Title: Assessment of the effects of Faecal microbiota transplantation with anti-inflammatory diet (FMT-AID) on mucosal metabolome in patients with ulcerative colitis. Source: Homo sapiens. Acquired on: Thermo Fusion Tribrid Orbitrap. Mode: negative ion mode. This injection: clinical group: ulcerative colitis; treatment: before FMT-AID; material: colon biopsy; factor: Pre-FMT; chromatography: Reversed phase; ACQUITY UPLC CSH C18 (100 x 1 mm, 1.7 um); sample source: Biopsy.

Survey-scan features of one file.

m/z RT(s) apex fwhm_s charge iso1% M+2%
146.9385 8 4.3e5 11 - - -
91.0035 10 5.2e6 14 - - -
105.0191 12 1.6e5 9 - - -
89.0243 17 1.4e6 12 - - -
105.0192 17 1.6e5 18 - - -
173.9261 17 1.4e5 19 - - -
91.0035 23 4.8e6 7 - - -
117.9285 24 2.1e5 23 - - -
144.9233 24 1.8e5 20 - - -
91.0035 26 5.2e6 27 - - -
116.9284 26 1.8e6 14 - - -
115.9205 26 2.2e5 20 1 6 3
100.9334 26 2.1e5 20 - - -
304.9141 30 4.0e5 7 - - -
402.9169 30 2.9e5 5 - - -
174.9560 31 3.2e6 9 1 3 1
226.9661 31 1.4e6 7 1 3 13
242.9436 31 6.2e5 9 1 5 -
160.9760 31 6.1e5 7 - - -
159.9793 31 5.3e5 7 - - -
130.9835 31 4.4e5 7 - - -
178.9777 31 2.3e5 7 - - -
132.9233 31 1.7e5 9 - - -
227.9669 31 1.7e5 7 1 17 -
128.9591 31 1.4e5 7 - - -
146.9611 31 1.3e5 9 - - -
206.9727 31 1.2e5 7 - - -
159.9817 31 1.2e5 7 - - -
294.9535 33 6.6e5 7 1 10 -
378.9148 33 6.2e5 5 - - -
362.9410 33 4.9e5 9 - - -
394.8891 33 2.9e5 5 - - -
310.9313 33 1.5e5 7 - - -
258.9176 33 1.4e5 9 - - -
128.9594 35 3.7e6 5 - - -
264.9345 35 2.9e6 7 - - -
248.9606 35 2.7e6 7 - - -
332.9219 35 1.7e6 7 - - -
180.9730 35 1.6e6 7 - - -
316.9480 35 9.5e5 7 - - -
142.9960 35 1.8e5 7 - - -
366.8679 35 1.5e5 5 - - -
112.9855 37 1.4e7 9 1 2 1
196.9470 37 8.3e5 7 - - -
130.9575 37 3.6e5 5 - - -
225.0616 39 1.1e7 7 1 8 -
154.0621 39 1.1e6 5 - - -
173.1043 39 1.0e6 7 - - -
124.0072 40 2.9e7 9 1 2 4
145.0618 40 5.3e6 7 - - -
140.0117 40 4.3e6 7 1 2 -
118.0508 40 2.3e6 7 - - -
228.0643 40 1.7e6 7 1 7 -
179.0560 40 8.9e5 9 1 6 -
131.0461 40 8.2e5 7 - - -
307.0735 40 7.1e5 5 - - -
214.0486 40 6.1e5 9 - - -
265.0267 40 5.8e5 5 - - -
168.0430 40 4.9e5 9 - - -
304.0709 40 4.0e5 7 - - -
281.0310 40 3.5e5 7 - - -
298.1145 40 3.5e5 5 - - -
79.9572 40 3.2e5 7 - - -
320.0753 40 2.8e5 7 - - -
323.0779 40 2.7e5 5 - - -
74.0246 40 2.2e5 7 - - -
125.0066 40 2.1e5 7 - - -
132.0466 40 1.9e5 5 - - -
302.1012 40 1.2e5 7 - - -
132.0301 42 3.0e7 5 1 4 1
218.0312 42 1.7e7 5 - - -
219.0276 42 1.4e7 5 - - -
262.0382 42 1.3e7 5 - - -
263.0346 42 8.6e6 5 - - -
217.0348 42 8.4e6 5 1 4 -
261.0419 42 7.7e6 5 - - -
221.0260 42 5.9e6 5 - - -
105.0170 42 4.7e6 7 1 2 12
128.0352 42 4.7e6 7 1 5 -
177.0190 42 3.7e6 5 - - -
306.0452 42 3.5e6 5 - - -
174.0241 42 3.1e6 5 1 20 83
175.0205 42 3.0e6 5 - - -
305.0488 42 2.5e6 5 - - -
260.0455 42 2.4e6 5 - - -
293.0665 42 2.4e6 5 - - -
102.0559 42 2.3e6 5 - - -
104.0207 42 2.2e6 5 - - -
249.0219 42 2.2e6 7 - - -
151.0225 42 2.2e6 5 - - -
307.0415 42 1.9e6 5 - - -
216.0384 42 1.9e6 5 - - -
292.0701 42 1.9e6 5 - - -
336.0771 42 1.4e6 7 - - -
172.0422 42 1.3e6 5 - - -
205.0513 42 1.1e6 9 - - -
173.0277 42 1.0e6 7 - - -
150.0261 42 9.6e5 5 - - -
304.0525 42 9.5e5 5 - - -
88.0402 42 8.1e5 12 - - -
380.0841 42 7.9e5 5 - - -
260.0563 42 7.6e5 5 - - -
202.0788 42 7.6e5 9 1 16 -
248.0247 42 7.4e5 5 - - -
381.0805 42 6.0e5 5 - - -
146.0267 42 5.7e5 5 - - -
259.0599 42 5.6e5 5 - - -
249.0586 42 5.1e5 7 - - -
335.0808 42 4.9e5 5 - - -
146.0490 42 4.8e5 5 - - -
146.0429 42 4.6e5 7 - - -
115.0035 42 4.6e5 7 - - -
259.0491 42 4.4e5 5 - - -
192.0347 42 4.2e5 5 - - -
131.0134 42 4.2e5 5 - - -
203.0156 42 4.0e5 11 - - -
149.0240 42 3.3e5 9 - - -
144.0473 42 3.3e5 9 - - -
319.0621 42 3.1e5 7 - - -
96.9599 42 2.9e5 7 - - -
130.0171 42 2.9e5 5 - - -
147.0427 42 2.6e5 5 - - -
189.0191 42 2.1e5 7 - - -
103.0243 42 2.0e5 5 - - -
114.0195 42 1.9e5 9 - - -
188.0227 42 1.8e5 5 - - -
363.0695 42 1.7e5 7 - - -
407.0770 42 1.6e5 7 - - -
123.9925 42 1.6e5 7 - - -
179.0147 42 1.6e5 5 - - -
124.0099 42 1.6e5 7 - - -
231.0479 42 1.5e5 5 - - -
423.0946 42 1.3e5 5 - - -
124.0045 42 1.2e5 7 - - -
178.0183 42 1.2e5 5 - - -
71.0137 42 1.1e5 7 - - -
146.0458 44 4.1e7 5 1 12 2
96.9694 44 5.0e6 7 - - -
140.9765 44 1.6e6 7 - - -
254.9870 44 1.6e6 5 - - -
253.9906 44 1.5e6 5 - - -
285.0190 44 7.7e5 7 - - -
160.9354 44 7.5e5 9 - - -
165.9765 44 6.1e5 5 - - -
221.9843 44 6.0e5 7 - - -
124.9815 44 4.6e5 7 - - -
318.0654 44 3.5e5 7 - - -
139.9801 44 3.4e5 7 - - -
384.0372 44 3.3e5 7 - - -
237.9888 44 3.2e5 7 - - -
174.0883 44 3.2e5 7 - - -
289.1155 44 2.9e5 7 - - -
122.9659 44 2.7e5 5 - - -
248.0616 44 2.3e5 7 - - -
362.0727 44 2.2e5 7 - - -
280.0358 44 1.9e5 7 - - -
284.0226 44 1.8e5 5 - - -
159.9390 44 1.5e5 9 - - -
123.9852 44 1.4e5 5 - - -
204.9425 44 1.4e5 9 - - -
243.0389 44 1.2e5 7 - - -
215.0329 46 3.6e6 7 - - -
80.9746 46 2.3e6 7 - - -
140.9938 46 1.4e6 7 1 14 32
217.0300 46 1.2e6 7 - - -
244.0229 46 1.2e6 7 - - -
204.0544 46 7.1e5 9 - - -
139.9974 46 6.5e5 7 - - -
165.0404 46 5.7e5 11 - - -
195.0511 46 4.9e5 7 - - -
445.0533 46 4.6e5 7 - - -
217.0163 46 4.6e5 9 - - -
277.0331 46 3.4e5 9 - - -
230.0072 46 2.7e5 7 - - -
323.0408 46 2.4e5 7 - - -
245.0435 46 2.4e5 28 - - -
322.0444 46 1.8e5 7 - - -
111.0086 46 1.8e5 16 - - -
193.0354 46 1.4e5 12 - - -
101.0243 46 1.4e5 21 - - -
305.0302 46 1.3e5 7 - - -
161.0260 46 1.3e5 7 - - -
147.0298 47 2.2e6 18 1 5 -
129.0192 47 1.5e6 18 1 5 -
130.0621 47 1.1e6 5 - - -
256.0595 47 9.1e5 7 1 7 33
135.0298 47 8.8e5 7 - - -
377.0858 47 4.3e5 7 - - -
185.0222 47 2.6e5 7 - - -
267.0724 47 2.5e5 12 1 13 -
260.0890 47 1.9e5 5 - - -
203.0674 47 1.9e5 5 - - -
439.0860 47 1.9e5 9 - - -
253.0502 47 1.5e5 19 - - -
364.9853 47 1.3e5 7 - - -
309.0634 47 1.2e5 7 - - -
96.9867 47 1.2e5 18 - - -
199.8050 49 6.4e6 7 1 2 22
199.0378 49 1.2e6 12 1 6 26
162.8391 49 9.7e5 7 - - -
160.8420 49 9.3e5 7 - - -
193.8157 49 6.6e5 7 - - -
198.8084 49 3.2e5 7 - - -
164.8361 49 2.8e5 7 - - -
196.8114 49 2.3e5 7 - - -
318.0598 49 2.0e5 7 - - -
209.0667 49 2.0e5 9 - - -
172.8425 49 1.4e5 5 - - -
174.8396 49 1.2e5 5 - - -
96.9695 51 7.2e6 7 - - -
171.0429 51 6.3e6 9 1 6 33
91.0035 51 3.2e6 10 - - -
191.0198 51 3.1e6 18 1 6 2
209.0303 51 1.6e6 18 1 6 2
181.0718 51 1.1e6 9 1 6 -
425.0809 51 6.6e5 5 - - -
142.9750 51 5.2e5 21 - - -
539.1388 51 4.1e5 7 1 23 24
132.0124 51 3.7e5 9 - - -
601.1394 51 3.6e5 9 - - -
523.0580 51 2.5e5 5 - - -
105.0192 51 1.9e5 9 - - -
333.0594 51 1.9e5 23 - - -
274.1047 51 1.9e5 7 - - -
163.0247 51 1.8e5 14 - - -
344.0756 51 1.3e5 18 1 14 35
80.9746 53 3.4e6 11 - - -
134.8945 53 1.8e6 14 - - -
132.9462 53 1.6e6 9 - - -
308.0989 53 1.4e6 18 1 11 1
307.0074 53 8.1e5 12 1 7 2
291.0125 53 2.3e5 9 - - -
273.0019 53 2.2e5 9 - - -
401.0575 53 1.8e5 11 - - -
419.0681 53 1.7e5 11 - - -
427.0539 53 1.7e5 11 1 28 -
409.0433 53 1.5e5 9 - - -
383.0469 53 1.2e5 9 - - -
259.0226 54 7.7e6 32 1 7 2
96.9695 54 6.9e6 12 - - -
194.9466 54 4.6e6 14 - - -
356.9995 54 3.3e6 16 1 6 3
176.9359 54 1.7e6 12 - - -
292.9236 54 1.2e6 14 - - -
78.9589 54 1.1e6 33 - - -
288.9968 54 8.5e5 12 1 6 -
229.0120 54 6.6e5 33 - - -
289.0332 54 5.8e5 28 1 8 -
136.8916 54 5.5e5 12 - - -
406.0757 54 4.8e5 14 - - -
454.9764 54 4.3e5 12 1 6 -
168.9907 54 4.0e5 30 - - -
196.8949 54 4.0e5 12 - - -
266.9678 54 2.9e5 16 - - -
326.9890 54 2.7e5 16 - - -
180.8999 54 2.4e5 11 - - -
135.8947 54 2.1e5 12 - - -
387.0101 54 2.0e5 16 1 9 -
469.0603 54 1.7e5 14 1 15 -
451.0497 54 1.6e5 14 1 16 -
115.9206 54 1.6e5 12 - - -
100.9335 54 1.5e5 12 - - -
273.0383 54 1.5e5 25 - - -
162.9566 54 1.5e5 12 - - -
314.9056 54 1.4e5 14 - - -
144.9234 54 1.4e5 12 - - -
568.1290 54 1.3e5 12 1 21 -
288.9875 54 1.2e5 9 - - -
126.9801 54 1.1e5 33 - - -
96.9695 56 6.6e6 7 - - -
134.8947 56 1.7e6 7 - - -
178.9516 56 1.0e6 21 - - -
134.9432 56 6.2e5 23 - - -
519.0524 56 4.0e5 14 1 15 -
341.0046 56 2.7e5 26 1 7 -
276.9286 56 2.7e5 12 - - -
160.9410 56 2.5e5 21 - - -
194.9374 56 2.0e5 12 - - -
208.9622 56 1.8e5 23 - - -
398.0260 56 1.8e5 21 - - -
133.0141 58 6.2e6 9 1 7 2
300.0492 58 4.9e5 35 1 8 -
116.9512 58 2.0e5 30 - - -
257.8113 58 1.2e5 46 - - -
259.8083 58 1.2e5 42 - - -
96.9695 60 6.0e6 18 - - -
275.0218 60 4.9e5 5 - - -
230.9913 60 4.4e5 5 - - -
393.0441 60 3.8e5 5 1 10 -
297.0148 60 1.2e5 41 - - -
252.9733 60 1.2e5 5 - - -
133.0141 61 1.0e7 9 1 4 1
226.9965 61 9.6e5 7 1 6 30
175.0248 61 9.5e5 5 - - -
115.0035 61 6.0e5 11 1 4 -
146.0458 61 3.9e5 7 - - -
373.0655 61 3.1e5 5 - - -
197.8081 63 5.9e6 34 - - -
80.9746 63 3.5e6 26 1 0 18
151.0260 63 2.0e6 7 1 5 -
275.0887 63 1.8e6 5 - - -
322.0447 63 1.5e6 7 - - -
171.0079 63 7.0e5 7 - - -
111.0199 63 6.8e5 7 1 4 -
420.0217 63 4.5e5 9 - - -
128.0352 63 4.2e5 7 - - -
187.0420 63 4.1e5 5 - - -
249.0032 63 2.5e5 5 - - -
350.1095 63 2.1e5 7 - - -
90.0276 63 1.9e5 34 - - -
183.0160 63 1.9e5 9 - - -
233.0082 63 1.1e5 11 - - -
279.0391 65 4.0e6 11 1 10 33
341.0393 65 1.1e6 11 1 9 -
110.9851 65 7.3e5 35 - - -
325.0443 65 3.9e5 11 1 10 -
243.0624 65 3.9e5 12 1 10 -
503.0924 65 1.2e5 9 1 18 -
289.0679 67 2.7e5 11 1 10 -
241.8163 67 2.5e5 23 - - -
243.8134 67 2.5e5 23 - - -
80.9746 68 2.5e6 11 - - -
89.0243 70 3.6e6 16 - - -
197.0221 70 3.4e5 37 1 6 -
171.0080 70 2.1e5 7 - - -
316.9813 70 1.2e5 43 - - -
213.8893 72 2.4e5 34 - - -
215.8864 72 1.4e5 34 - - -
91.0035 74 2.9e6 21 - - -
153.8685 76 2.2e5 43 - - -
155.8656 76 1.4e5 30 - - -
89.0243 79 3.0e6 11 - - -
96.9695 83 3.2e6 9 - - -
154.9282 83 3.3e5 32 - - -
216.9285 83 1.4e5 42 - - -
91.0035 84 3.2e6 7 - - -
96.9695 86 3.2e6 14 - - -
116.9284 88 7.5e5 49 - - -
89.0243 90 3.1e6 18 - - -
80.9746 92 1.3e6 7 - - -
174.0408 92 6.0e5 16 1 6 -
322.0448 93 3.0e5 16 1 9 -
306.0768 93 1.5e5 18 1 10 -
116.9284 95 8.5e5 7 - - -
225.8974 97 1.2e5 36 - - -
91.0035 99 3.9e6 18 - - -
197.8081 102 5.6e6 25 - - -
195.8112 102 4.6e6 48 - - -
199.8050 102 2.8e6 59 1 2 21
128.0352 102 5.1e5 9 - - -
193.8157 102 2.8e5 50 - - -
167.0211 102 2.3e5 12 1 6 -
215.8686 102 1.4e5 32 - - -
154.8985 102 1.3e5 20 - - -
198.8084 102 1.3e5 48 1 6 48
94.9249 104 1.4e5 21 - - -
91.0035 106 3.9e6 9 - - -
116.9285 106 8.2e5 12 - - -
92.9279 106 2.0e5 23 - - -
164.9273 107 1.6e5 32 - - -
171.0079 109 1.8e5 12 1 6 37
91.0035 111 4.0e6 5 - - -
135.0311 111 1.7e6 16 1 6 -
205.8397 111 5.2e5 32 1 3 96
102.9567 111 1.1e5 36 - - -
209.8339 113 1.5e5 32 - - -
91.0035 115 3.8e6 5 - - -
191.0198 115 6.4e5 28 1 7 2
221.8518 115 3.5e5 9 1 26 96
290.8741 115 2.9e5 9 1 4 30
185.9940 115 2.7e5 12 1 7 33
218.8172 115 1.8e5 7 - - -
220.8143 115 1.6e5 7 - - -
128.0352 116 5.5e6 14 1 5 1
91.0035 116 4.2e6 7 - - -
255.8223 116 4.1e5 12 - - -
257.8193 116 3.9e5 12 - - -
288.8770 116 3.1e5 9 - - -
259.8164 116 1.4e5 12 - - -
279.0391 118 5.9e5 32 1 10 32
196.0228 118 2.3e5 16 1 6 -
214.9882 120 1.2e5 23 - - -
91.0035 123 4.6e6 11 - - -
89.0242 123 1.5e6 9 - - -
116.9284 123 1.1e6 27 - - -
117.0191 123 9.1e5 27 - - -
115.0035 123 8.7e5 7 - - -
225.0170 127 3.3e5 14 1 7 -
89.0243 129 1.4e6 7 - - -
115.0035 131 1.1e6 21 1 4 1
91.0035 132 4.8e6 14 - - -
182.9911 132 1.3e5 25 - - -
151.0260 136 1.9e6 14 1 6 -
116.9284 145 1.1e6 12 - - -
312.0951 145 1.8e5 37 1 11 -
350.1094 147 7.7e5 51 1 13 -
248.0541 148 1.5e5 12 1 12 -
189.0404 148 1.4e5 16 1 6 -
130.0508 150 2.9e5 20 1 6 -
306.0581 154 7.8e5 23 1 10 2
